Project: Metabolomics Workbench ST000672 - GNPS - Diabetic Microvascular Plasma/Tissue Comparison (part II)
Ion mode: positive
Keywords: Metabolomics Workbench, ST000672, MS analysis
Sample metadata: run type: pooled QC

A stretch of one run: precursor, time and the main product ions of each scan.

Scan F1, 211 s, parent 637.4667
Mass	norm. int.
59.0679	2.55
89.0602	3.76
184.0751	13.51
286.3045	4.49
385.3756	7.82
413.2697	9.45
457.2815	5.68
496.4360	8.87
629.4404	5.00
637.4605	100.00

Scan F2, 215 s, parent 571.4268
Mass	norm. int.
73.0662	1.66
89.0606	7.56
133.0872	8.20
177.1133	6.52
221.1285	1.61
286.3093	24.35
301.1425	6.63
353.2113	2.03
385.3606	2.83
413.2671	30.79
417.9284	1.77
436.7789	3.77
511.1387	1.47
554.4129	6.11
562.9144	35.94
563.4229	5.48
571.4300	100.00

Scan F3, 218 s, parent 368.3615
Mass	norm. int.
59.0625	99.68
81.0750	16.17
87.0504	16.29
88.1136	22.94
89.1222	18.84
102.0930	13.10
109.1034	14.59
145.1035	19.23
149.1316	19.50
225.1487	11.98
239.1456	26.23
267.1760	22.82
280.0916	13.36
281.0994	13.39
281.1667	23.43
281.1920	12.55
309.2798	100.00
310.3037	75.56
333.2779	25.50
351.1857	18.70
351.2461	33.65
351.3224	34.60

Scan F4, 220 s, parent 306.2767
Mass	norm. int.
81.0683	1.98
88.1110	12.21
98.9759	0.73
113.0552	5.47
219.1742	8.15
222.0904	2.19
306.2763	100.00

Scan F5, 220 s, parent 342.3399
Mass	norm. int.
59.0628	32.01
139.1150	10.00
143.1102	11.59
149.1296	8.87
163.1442	8.25
171.1373	13.73
177.1603	16.13
185.1541	14.83
199.1711	10.83
205.1918	13.31
213.1791	9.43
219.2108	9.56
227.2027	9.13
241.2094	8.78
255.2319	10.32
269.2425	13.92
284.2963	30.15
289.2889	9.61
307.2933	19.31
314.3407	10.02
325.3103	92.68
342.3380	100.00

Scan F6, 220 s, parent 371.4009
Mass	norm. int.
59.0640	6.94
88.1128	100.00
129.0581	4.86
147.0643	6.66
311.3114	4.02
312.2953	11.22
371.3966	37.33

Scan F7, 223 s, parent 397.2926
Mass	norm. int.
59.0624	1.28
109.1057	2.09
155.0334	12.37
173.0424	16.69
216.9530	3.69
285.1644	23.12
310.2646	2.65
337.2328	1.84
337.2496	2.76
338.9794	9.22
379.1862	3.90
380.3167	3.91
397.2943	100.00

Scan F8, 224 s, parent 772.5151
Mass	norm. int.
171.1017	1.13
184.0739	8.62
313.2665	2.42
413.2654	5.49
414.2609	3.23
414.2960	1.10
492.3818	1.20
531.3906	1.25
595.4735	2.02
613.4853	17.04
631.4544	2.90
631.4884	9.46
654.4177	1.66
712.3998	1.15
736.4884	3.91
754.5065	27.15
772.5083	100.00

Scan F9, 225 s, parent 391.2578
Mass	norm. int.
149.0239	100.00
167.0343	12.14
279.1591	7.80

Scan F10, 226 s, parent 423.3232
Mass	norm. int.
88.1145	10.49
147.1175	1.23
154.9388	0.63
184.0819	0.69
214.9911	12.92
215.0297	5.22
301.0063	1.76
302.9058	2.65
302.9677	3.54
324.1899	3.66
324.3274	6.40
362.9833	3.87
363.1595	0.97
363.2550	5.81
363.3532	2.91
367.1971	2.92
405.3427	2.05
405.3811	1.02
406.3692	4.10
423.3292	100.00

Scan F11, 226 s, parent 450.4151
Mass	norm. int.
59.0631	100.00
60.0641	7.25
60.0832	12.37
149.0277	4.58
151.0941	4.61
347.3133	36.08
391.2870	13.77
433.2141	4.52
433.3852	8.19

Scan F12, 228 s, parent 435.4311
Mass	norm. int.
55.0621	5.52
83.0845	3.39
88.1160	25.02
100.1127	70.70
137.1297	4.35
151.1069	3.05
184.0721	19.34
265.1641	6.05
285.3046	6.28
348.3370	25.44
352.1974	46.51
352.2573	15.50
375.2608	23.21
435.4249	100.00

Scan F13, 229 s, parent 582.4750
Mass	norm. int.
88.1122	18.92
184.0690	1.84
284.2941	2.29
582.4732	100.00

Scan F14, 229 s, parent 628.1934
Mass	norm. int.
207.0240	5.82
207.0347	4.19
223.0627	22.60
241.0736	5.53
266.9975	27.88
281.0508	23.54
341.0200	22.71
355.0681	100.00
371.1006	96.00
429.0883	23.05
445.1204	31.74
593.1556	5.62
611.1700	7.80
628.2001	68.21

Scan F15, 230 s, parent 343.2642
Mass	norm. int.
88.1104	16.25
102.0910	17.49
163.0764	58.94
213.1710	16.85
215.1828	16.92
223.1466	8.62
237.0159	26.65
256.1716	73.89
284.1615	77.84
308.3069	10.13
315.3441	76.86
315.3535	40.98
325.3308	10.41
326.3015	31.27
343.2621	100.00

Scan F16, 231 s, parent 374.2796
Mass	norm. int.
57.0733	8.05
88.1136	100.00
163.0778	54.43
272.9538	70.42
357.3063	60.40

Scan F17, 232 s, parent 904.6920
Mass	norm. int.
769.2852	4.24
809.3431	4.13
887.3746	100.00
904.6887	41.50

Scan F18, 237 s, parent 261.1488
Mass	norm. int.
82.9972	8.05
98.9766	100.00
99.9788	38.28
139.9986	41.06
158.9988	14.85
160.0422	7.45
201.0228	12.53
201.0638	37.57

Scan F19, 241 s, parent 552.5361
Mass	norm. int.
88.1126	30.59
166.0870	2.23
184.0710	28.17
260.2365	6.97
516.4406	3.93
517.3760	16.40
517.4580	8.53
534.3793	4.00
534.3970	22.66
535.4778	12.01
552.5303	100.00

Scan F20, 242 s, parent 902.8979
Mass	norm. int.
767.2873	5.30
768.2909	5.75
808.3228	4.22
885.3649	51.95
886.3676	100.00

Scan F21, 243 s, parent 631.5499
Mass	norm. int.
89.1154	7.39
102.1294	19.54
532.4518	3.61
631.5576	100.00

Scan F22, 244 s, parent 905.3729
Mass	norm. int.
770.3002	4.19
885.3671	11.63
886.3686	10.74
887.3671	8.37
888.3766	100.00

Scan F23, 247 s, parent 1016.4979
Mass	norm. int.
132.1382	31.59
626.4351	5.96
907.3508	4.25
908.3354	2.35
954.3538	1.80
954.3845	3.16
956.3170	1.81
969.3615	2.42
985.9791	4.89
986.4379	2.44
998.6170	4.30
1016.4951	100.00

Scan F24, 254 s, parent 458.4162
Mass	norm. int.
88.1154	52.64
121.0701	5.09
132.1430	5.32
155.0318	7.68
173.0419	21.29
174.0399	4.58
177.0943	12.82
233.1565	15.31
315.1729	6.16
329.1775	16.78
385.2431	6.81
397.2910	16.14
398.2928	100.00
423.3563	11.90
441.3766	7.29
458.4154	60.25

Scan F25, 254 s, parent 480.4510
Mass	norm. int.
88.1135	100.00
89.1165	41.26
90.1203	4.19
420.2604	4.18
463.3748	4.87

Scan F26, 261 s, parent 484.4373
Mass	norm. int.
85.0309	2.99
134.0805	3.05
355.1968	3.72
411.2667	5.34
425.3534	2.72
425.3723	4.07
467.4409	14.23
484.4363	100.00

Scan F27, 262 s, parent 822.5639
Mass	norm. int.
184.0728	22.03
804.5527	72.07
822.5583	100.00

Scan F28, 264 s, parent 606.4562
Mass	norm. int.
104.1078	2.50
104.1230	0.94
184.0725	13.21
191.1852	2.33
205.1947	1.69
217.1960	3.61
360.3264	1.16
409.3832	16.99
588.4395	2.23
589.4062	1.49
606.4532	100.00

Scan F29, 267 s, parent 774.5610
Mass	norm. int.
184.0731	14.20
436.3086	2.77
437.3126	2.28
615.4986	2.42
633.5068	5.46
756.5489	54.44
774.5546	100.00

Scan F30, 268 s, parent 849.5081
Mass	norm. int.
184.0723	5.46
201.1668	2.92
293.2255	3.63
311.2362	7.59
385.2744	70.41
521.2531	3.85
790.5076	3.68
831.4939	28.05
831.5697	13.94
849.5081	100.00

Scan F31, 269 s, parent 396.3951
Mass	norm. int.
59.0633	100.00
338.3430	21.59
396.3955	97.75

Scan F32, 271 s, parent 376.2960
Mass	norm. int.
88.1098	0.51
88.1191	1.80
133.1034	0.63
214.9523	1.20
256.9646	8.83
293.1637	1.87
313.2650	1.93
316.0076	2.91
334.1785	1.50
341.3055	5.22
359.1701	2.07
359.3147	8.29
374.2797	8.81
376.2960	100.00

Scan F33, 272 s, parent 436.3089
Mass	norm. int.
149.0230	61.83
167.0329	11.56
261.1561	4.57
279.1571	15.46
374.2736	11.65
376.2907	100.00
391.2847	79.18
419.3213	10.61

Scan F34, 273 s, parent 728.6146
Mass	norm. int.
149.0241	34.81
167.0358	11.21
279.1586	11.66
391.2851	100.00
728.6123	6.39

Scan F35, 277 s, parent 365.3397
Mass	norm. int.
84.0882	18.20
88.1105	27.93
113.0599	21.10
180.0665	26.63
203.0443	28.27
207.2105	57.12
221.1493	29.51
282.1381	100.00
282.1503	58.34
282.1902	33.34
305.1923	17.33
323.2048	71.37
347.3296	55.48

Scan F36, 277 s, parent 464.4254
Mass	norm. int.
74.0991	53.53
88.1085	7.39
89.0606	13.61
133.0831	10.59
165.0358	4.49
177.1128	4.66
177.1315	4.66
195.1192	6.11
324.9758	7.88
341.0127	6.46
377.2766	6.79
419.3141	17.90
423.3076	5.40
423.3351	14.38
429.2494	5.43
431.0883	8.17
447.4067	100.00
464.4287	49.67

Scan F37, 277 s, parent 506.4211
Mass	norm. int.
88.1126	72.22
102.1303	4.25
171.1397	4.90
405.3125	8.48
446.2418	7.90
446.3595	5.93
453.2097	7.97
489.3230	6.21
506.4248	100.00

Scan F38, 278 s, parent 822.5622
Mass	norm. int.
184.0733	12.40
639.4999	1.42
663.4884	1.71
681.5101	3.45
779.4783	1.81
804.5505	32.08
822.5574	100.00

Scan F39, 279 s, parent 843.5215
Mass	norm. int.
184.0704	17.77
381.1809	2.58
409.2737	1.78
457.2260	8.48
507.2368	3.97
507.2651	0.99
648.5047	7.30
659.4582	5.66
660.4504	5.10
660.4807	4.53
784.3993	2.47
784.4547	7.41
784.4843	1.23
825.5439	10.13
825.6229	2.53
826.5154	2.53
843.5226	100.00

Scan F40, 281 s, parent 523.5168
Mass	norm. int.
88.1135	33.06
132.1388	94.03
133.1107	6.72
133.1423	33.91
351.3824	9.93
385.3046	12.47
428.3698	8.77
436.2784	8.30
441.2944	33.93
447.3816	4.48
463.2643	6.84
463.3317	5.70
463.4365	9.12
482.3531	4.65
488.4573	4.68
505.2282	8.93
505.3615	5.95
505.4038	10.12
505.4709	5.95
506.4576	21.45
506.4787	7.15
523.5142	100.00

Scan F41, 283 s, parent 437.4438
Mass	norm. int.
71.0860	9.52
72.0934	11.98
88.1133	46.40
100.1154	31.47
149.0206	76.90
150.0277	54.32
167.0350	19.28
256.9587	12.06
262.1517	10.66
276.1743	9.38
279.1533	14.14
354.2170	26.56
377.2383	7.31
391.2858	11.16
392.2842	89.97
392.3053	7.45
396.2810	7.49
420.3232	100.00
420.3935	30.86

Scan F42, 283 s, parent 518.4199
Mass	norm. int.
55.0542	2.72
83.0896	10.03
100.1137	49.10
300.3174	6.35
518.4218	100.00

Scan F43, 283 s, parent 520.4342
Mass	norm. int.
59.0647	8.39
59.0728	5.04
88.1157	10.26
100.1106	6.56
101.1105	24.16
102.1272	100.00
378.1956	8.49
414.2816	4.45
423.3179	17.97
503.2972	12.25
503.3122	39.21
504.1437	9.81
520.4402	41.31

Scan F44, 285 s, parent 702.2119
Mass	norm. int.
207.0318	4.04
223.0645	13.94
267.0000	13.13
281.0521	18.99
297.0824	8.11
312.3269	3.32
341.0184	28.81
355.0695	62.70
371.1031	51.46
429.0892	41.87
445.1212	36.01
519.1397	3.49
667.1766	13.12
702.2125	100.00

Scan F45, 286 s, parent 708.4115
Mass	norm. int.
88.1140	12.48
184.0734	1.66
223.0659	0.87
343.0162	1.19
357.0683	1.46
359.0671	1.46
361.0640	1.22
373.0956	0.75
373.1133	1.24
375.1017	3.62
414.2780	1.31
432.0900	0.94
433.0959	1.88
435.0953	1.07
449.1147	1.64
450.1118	0.82
567.4305	2.45
567.4532	2.76
567.4990	1.53
648.4547	1.48
673.1752	2.26
708.4155	100.00

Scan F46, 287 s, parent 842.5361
Mass	norm. int.
184.0731	11.52
586.1834	3.21
647.5043	18.41
659.4659	4.24
702.4785	1.43
742.5062	2.59
755.4158	1.06
757.5585	1.19
782.5231	2.22
782.5726	0.78
783.4574	7.37
784.5564	1.10
806.5700	0.84
824.5200	0.89
824.5792	6.18
842.5375	100.00

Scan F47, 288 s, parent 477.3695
Mass	norm. int.
59.0616	24.23
295.1104	3.81
348.1762	2.07
394.2279	4.40
477.3627	100.00

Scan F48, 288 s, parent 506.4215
Mass	norm. int.
88.1124	99.71
433.3703	11.06
506.4146	100.00

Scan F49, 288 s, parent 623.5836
Mass	norm. int.
59.0611	5.18
59.0684	2.57
88.1143	2.44
131.0836	3.97
286.2491	21.25
339.2773	4.79
413.2663	7.05
528.2237	3.98
547.5180	12.17
547.5408	6.08
621.5483	8.64
623.5845	100.00

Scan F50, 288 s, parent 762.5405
Mass	norm. int.
184.0709	17.20
264.2707	10.59
279.2658	4.13
364.2595	6.86
399.2532	44.57
571.6710	4.30
573.4846	100.00
621.4900	62.97
682.5566	34.86
702.4302	4.76
745.5135	27.16

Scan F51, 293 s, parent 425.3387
Mass	norm. int.
59.0600	2.87
59.0665	1.08
88.1147	3.07
121.0954	1.54
216.9723	0.69
239.1480	0.72
240.1596	7.24
326.3282	3.38
425.3344	100.00

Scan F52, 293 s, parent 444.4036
Mass	norm. int.
121.0671	21.60
165.0986	25.22
175.9153	19.53
183.1342	13.28
185.1178	30.04
315.1718	30.49
315.1890	52.28
315.2663	17.43
399.2381	9.80
409.3638	29.78
409.3779	39.73
427.2998	100.00
427.3255	71.02
427.3568	10.15
444.3990	56.91

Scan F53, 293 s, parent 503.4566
Mass	norm. int.
100.1258	0.99
312.3102	3.92
312.3291	9.59
430.3673	16.22
430.3981	2.05
501.8506	6.63
503.4511	100.00

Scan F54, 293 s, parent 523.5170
Mass	norm. int.
88.1112	100.00
88.1236	18.58
132.1288	11.38
132.1401	78.01
133.1397	60.90
320.2870	11.81
441.3167	13.86
478.4753	14.43
488.4588	14.59
506.3185	44.55
506.4718	44.55
523.5173	83.04

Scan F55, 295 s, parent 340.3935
Mass	norm. int.
55.0575	0.57
56.0505	0.86
57.0720	0.97
60.0840	1.59
88.1144	2.64
155.0752	1.28
196.1080	1.43
197.1352	1.44
211.1485	0.74
213.1241	2.80
311.3300	2.03
340.3932	100.00

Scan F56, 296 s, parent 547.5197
Mass	norm. int.
123.1217	3.09
157.0848	5.23
184.0842	7.55
210.1862	37.74
227.2142	17.78
428.3925	9.60
456.3808	17.83
456.4133	7.93
474.3864	4.04
474.4079	8.08
487.3241	18.43
487.4323	4.09
512.3987	8.40
529.5041	4.27
530.4789	12.82
547.5185	100.00

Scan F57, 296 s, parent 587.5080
Mass	norm. int.
250.1766	58.11
413.2739	4.96
587.5125	100.00

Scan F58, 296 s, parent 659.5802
Mass	norm. int.
59.0627	8.98
102.1287	9.44
184.0804	3.17
251.2032	3.70
583.4375	5.64
590.4816	5.67
642.4379	11.85
659.5880	100.00

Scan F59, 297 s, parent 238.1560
Mass	norm. int.
84.0812	11.55
84.0879	34.67
88.1108	63.08
88.1214	15.77
112.0512	53.34
113.0348	26.79
154.0604	41.70
196.0677	47.05
196.1418	100.00
196.9175	11.79
221.1524	56.22

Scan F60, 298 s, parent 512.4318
Mass	norm. int.
59.0613	8.68
89.0624	11.99
100.1079	8.48
102.1326	19.98
133.0853	31.89
177.1105	15.04
221.1389	12.60
313.2754	15.00
327.1946	93.81
327.2131	55.12
477.3576	6.17
477.4609	12.35
494.4107	43.98
495.3668	6.29
495.3951	18.86
512.4378	100.00

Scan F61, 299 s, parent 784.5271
Mass	norm. int.
184.0725	11.99
313.2688	0.76
375.2481	1.05
375.2652	0.52
598.4851	1.21
599.4993	11.04
601.5132	1.16
625.5221	1.24
643.4682	5.75
643.5185	2.02
766.4795	0.56
766.5182	0.62
766.5530	1.91
766.5900	0.87
784.5289	100.00

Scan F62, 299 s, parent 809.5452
Mass	norm. int.
184.0738	17.65
623.5042	19.55
624.5027	100.00
668.4693	4.07
791.5775	51.51

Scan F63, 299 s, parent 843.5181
Mass	norm. int.
184.0742	6.62
262.2501	1.80
339.2931	2.46
425.2536	1.84
441.2968	3.04
459.2598	3.58
505.2254	14.33
660.4710	1.72
663.4489	1.72
674.5063	1.73
703.5135	0.59
783.4485	1.87
784.4266	1.25
784.4562	0.62
785.5166	8.73
785.5536	3.12
785.6059	1.87
825.5637	1.92
825.5921	1.92
843.5251	100.00
